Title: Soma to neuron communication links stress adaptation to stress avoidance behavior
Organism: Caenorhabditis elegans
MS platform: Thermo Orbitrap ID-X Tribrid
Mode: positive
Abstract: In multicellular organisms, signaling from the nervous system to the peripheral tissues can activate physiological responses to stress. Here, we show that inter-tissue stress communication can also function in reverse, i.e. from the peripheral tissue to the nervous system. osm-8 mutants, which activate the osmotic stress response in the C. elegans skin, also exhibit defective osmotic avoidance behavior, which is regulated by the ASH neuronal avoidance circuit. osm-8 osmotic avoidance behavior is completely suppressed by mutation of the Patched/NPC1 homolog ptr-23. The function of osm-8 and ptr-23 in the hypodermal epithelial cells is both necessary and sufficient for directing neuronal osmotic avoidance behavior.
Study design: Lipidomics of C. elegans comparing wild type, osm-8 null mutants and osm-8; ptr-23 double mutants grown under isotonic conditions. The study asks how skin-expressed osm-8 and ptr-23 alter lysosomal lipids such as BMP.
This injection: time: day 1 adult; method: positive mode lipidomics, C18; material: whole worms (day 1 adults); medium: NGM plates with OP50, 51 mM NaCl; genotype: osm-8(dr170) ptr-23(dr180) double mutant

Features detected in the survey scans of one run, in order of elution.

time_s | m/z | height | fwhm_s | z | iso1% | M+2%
358 | 800.5769 | 4.2e5 | 18 | 1 | 56 | -
358 | 834.5046 | 4.0e5 | 8 | 1 | 47 | -
358 | 767.5601 | 3.6e5 | 6 | - | - | -
358 | 489.3129 | 2.4e5 | 6 | - | - | -
358 | 517.3342 | 2.1e5 | 9 | - | - | -
358 | 366.2485 | 1.6e5 | 134 | - | - | -
360 | 772.4907 | 7.2e5 | 6 | 1 | 55 | -
360 | 378.2485 | 2.2e5 | 150 | - | - | -
360 | 290.1962 | 2.1e5 | 195 | - | - | -
361 | 804.4687 | 4.0e5 | 8 | 1 | 39 | 59
361 | 788.5805 | 2.3e5 | 11 | 1 | 63 | -
363 | 410.3991 | 7.2e5 | 6 | - | - | -
363 | 828.5751 | 6.1e5 | 23 | 1 | 50 | -
363 | 546.4076 | 2.5e5 | 6 | - | - | -
363 | 427.2514 | 1.7e5 | 8 | - | - | -
364 | 822.5040 | 1.7e6 | 9 | 1 | 60 | 13
364 | 784.5485 | 7.6e5 | 18 | 1 | 48 | -
364 | 476.3293 | 6.2e5 | 8 | - | - | -
364 | 712.4912 | 4.8e5 | 9 | 1 | 41 | -
364 | 504.3610 | 4.6e5 | 8 | 1 | 36 | -
364 | 459.3023 | 4.5e5 | 8 | - | - | -
364 | 772.5486 | 2.5e5 | 21 | 1 | 46 | -
364 | 517.3557 | 2.0e5 | 6 | - | - | -
364 | 776.5435 | 1.5e5 | 14 | - | - | -
366 | 858.5748 | 3.8e5 | 8 | 1 | 57 | -
366 | 784.5132 | 3.4e5 | 8 | 1 | 56 | -
367 | 824.5433 | 1.2e6 | 9 | 1 | 46 | -
367 | 300.1805 | 2.4e5 | 160 | - | - | -
367 | 506.2958 | 1.8e5 | 164 | - | - | -
369 | 798.5642 | 1.3e6 | 11 | 1 | 53 | -
369 | 766.5018 | 3.1e5 | 9 | 1 | 32 | -
369 | 450.3060 | 1.9e5 | 143 | - | - | -
369 | 430.2798 | 1.6e5 | 94 | - | - | -
369 | 918.6024 | 1.5e5 | 6 | - | - | -
370 | 760.5485 | 2.7e5 | 12 | 1 | 51 | -
370 | 662.4754 | 2.1e5 | 8 | - | - | -
372 | 861.2173 | 3.6e5 | 8 | 3 | 144 | -
372 | 1291.3233 | 3.6e5 | 9 | 2 | 149 | -
372 | 646.4162 | 3.4e5 | 8 | - | - | -
372 | 748.5122 | 1.5e5 | 17 | - | - | -
373 | 480.2802 | 1.6e5 | 157 | - | - | -
373 | 424.2541 | 1.6e5 | 132 | - | - | -
375 | 822.5641 | 1.2e6 | 12 | 1 | 50 | -
375 | 1206.7494 | 7.4e5 | 6 | 2 | 129 | -
375 | 818.5903 | 6.5e5 | 17 | - | - | -
375 | 804.8353 | 5.8e5 | 8 | 3 | 117 | -
375 | 786.5648 | 4.5e5 | 20 | - | - | -
375 | 774.5278 | 4.2e5 | 9 | 1 | 48 | -
375 | 341.1569 | 3.6e5 | 11 | - | - | -
375 | 306.1911 | 3.5e5 | 166 | - | - | -
375 | 360.2017 | 2.5e5 | 172 | - | - | -
375 | 339.1413 | 2.5e5 | 20 | - | - | -
375 | 397.1831 | 2.4e5 | 21 | - | - | -
375 | 357.1520 | 2.4e5 | 11 | - | - | -
375 | 604.1293 | 2.3e5 | 9 | - | - | -
375 | 441.2094 | 2.2e5 | 14 | - | - | -
375 | 700.4910 | 2.1e5 | 30 | - | - | -
375 | 353.1570 | 1.9e5 | 15 | - | - | -
375 | 416.2642 | 1.8e5 | 166 | - | - | -
375 | 466.2645 | 1.7e5 | 161 | - | - | -
375 | 368.2278 | 1.7e5 | 94 | - | - | -
375 | 419.1887 | 1.6e5 | 8 | - | - | -
375 | 850.5585 | 1.6e5 | 21 | - | - | -
375 | 431.1886 | 1.6e5 | 11 | - | - | -
375 | 550.3221 | 1.5e5 | 154 | - | - | -
375 | 471.2199 | 1.5e5 | 15 | - | - | -
375 | 403.1939 | 1.5e5 | 12 | - | - | -
375 | 413.1781 | 1.5e5 | 9 | - | - | -
375 | 792.5379 | 1.5e5 | 6 | - | - | -
375 | 433.2542 | 1.4e5 | 20 | - | - | -
375 | 297.1306 | 1.4e5 | 20 | - | - | -
376 | 406.2435 | 5.8e5 | 160 | - | - | -
376 | 806.5324 | 5.0e5 | 9 | 1 | 47 | -
376 | 419.3494 | 4.9e5 | 8 | - | - | -
376 | 420.2591 | 4.7e5 | 166 | - | - | -
376 | 442.4254 | 4.6e5 | 8 | 1 | 26 | -
376 | 380.2278 | 4.5e5 | 166 | - | - | -
376 | 874.5566 | 4.1e5 | 8 | 1 | 50 | -
376 | 960.1121 | 3.5e5 | 8 | 2 | 117 | -
376 | 320.2067 | 3.4e5 | 195 | - | - | -
376 | 782.5328 | 3.1e5 | 9 | - | - | -
376 | 304.1754 | 2.9e5 | 163 | - | - | -
376 | 465.3182 | 2.6e5 | 18 | - | - | -
376 | 810.5045 | 2.6e5 | 11 | 1 | 42 | -
376 | 476.2852 | 2.5e5 | 149 | - | - | -
376 | 438.2696 | 2.4e5 | 123 | - | - | -
376 | 450.2697 | 2.1e5 | 147 | - | - | -
376 | 390.2123 | 2.0e5 | 154 | - | - | -
376 | 494.2959 | 1.9e5 | 143 | - | - | -
376 | 506.3322 | 1.9e5 | 33 | - | - | -
376 | 459.2199 | 1.8e5 | 12 | - | - | -
376 | 411.1989 | 1.8e5 | 14 | - | - | -
376 | 294.1911 | 1.7e5 | 161 | - | - | -
376 | 345.1519 | 1.7e5 | 17 | - | - | -
376 | 824.5226 | 1.7e5 | 8 | - | - | -
376 | 410.2384 | 1.6e5 | 20 | - | - | -
376 | 415.1939 | 1.6e5 | 14 | - | - | -
376 | 603.8783 | 1.6e5 | 11 | 2 | 112 | -
376 | 520.3113 | 1.6e5 | 115 | - | - | -
376 | 311.1462 | 1.5e5 | 23 | - | - | -
